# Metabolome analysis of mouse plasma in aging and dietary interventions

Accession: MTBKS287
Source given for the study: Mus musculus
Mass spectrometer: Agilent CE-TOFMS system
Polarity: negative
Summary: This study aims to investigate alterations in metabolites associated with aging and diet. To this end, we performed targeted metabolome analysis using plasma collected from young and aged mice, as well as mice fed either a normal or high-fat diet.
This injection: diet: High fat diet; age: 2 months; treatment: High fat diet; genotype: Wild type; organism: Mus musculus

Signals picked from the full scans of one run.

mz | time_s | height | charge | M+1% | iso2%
94.990 | 6 | 1.5e3 | - | - | -
61.472 | 7 | 1.8e3 | - | - | -
58.811 | 10 | 4.2e3 | - | - | -
60.958 | 10 | 2.4e3 | - | - | -
120.932 | 10 | 2.4e3 | - | - | -
92.414 | 10 | 2.2e3 | - | - | -
117.946 | 10 | 1.5e3 | - | - | -
91.004 | 10 | 6.9e3 | - | - | -
60.709 | 10 | 2.9e3 | - | - | -
60.184 | 11 | 6.7e3 | - | - | -
120.173 | 12 | 7.0e3 | - | - | -
120.370 | 12 | 4.7e3 | - | - | -
121.246 | 12 | 2.1e3 | - | - | -
118.641 | 12 | 1.7e3 | - | - | -
58.607 | 13 | 3.5e3 | - | - | -
194.984 | 13 | 2.8e3 | - | - | -
60.908 | 14 | 2.4e3 | - | - | -
61.290 | 14 | 2.1e3 | - | - | -
121.753 | 14 | 1.4e3 | - | - | -
61.829 | 14 | 1.4e3 | - | - | -
61.413 | 14 | 1.8e3 | - | - | -
121.792 | 15 | 1.5e3 | - | - | -
60.963 | 16 | 2.3e3 | - | - | -
118.793 | 16 | 1.6e3 | - | - | -
106.025 | 16 | 2.4e3 | - | - | -
60.808 | 17 | 2.6e3 | - | - | -
121.656 | 17 | 1.7e3 | - | - | -
61.518 | 18 | 1.7e3 | - | - | -
121.393 | 18 | 1.9e3 | - | - | -
121.284 | 19 | 2.1e3 | - | - | -
60.912 | 20 | 2.5e3 | - | - | -
58.901 | 20 | 4.0e3 | - | - | -
124.036 | 20 | 3.9e3 | - | - | -
106.021 | 20 | 2.0e3 | - | - | -
118.818 | 20 | 1.6e3 | - | - | -
60.754 | 21 | 3.0e3 | - | - | -
62.027 | 22 | 2.6e3 | - | - | -
118.155 | 22 | 2.0e3 | - | - | -
118.730 | 22 | 1.7e3 | - | - | -
92.191 | 23 | 4.7e3 | - | - | -
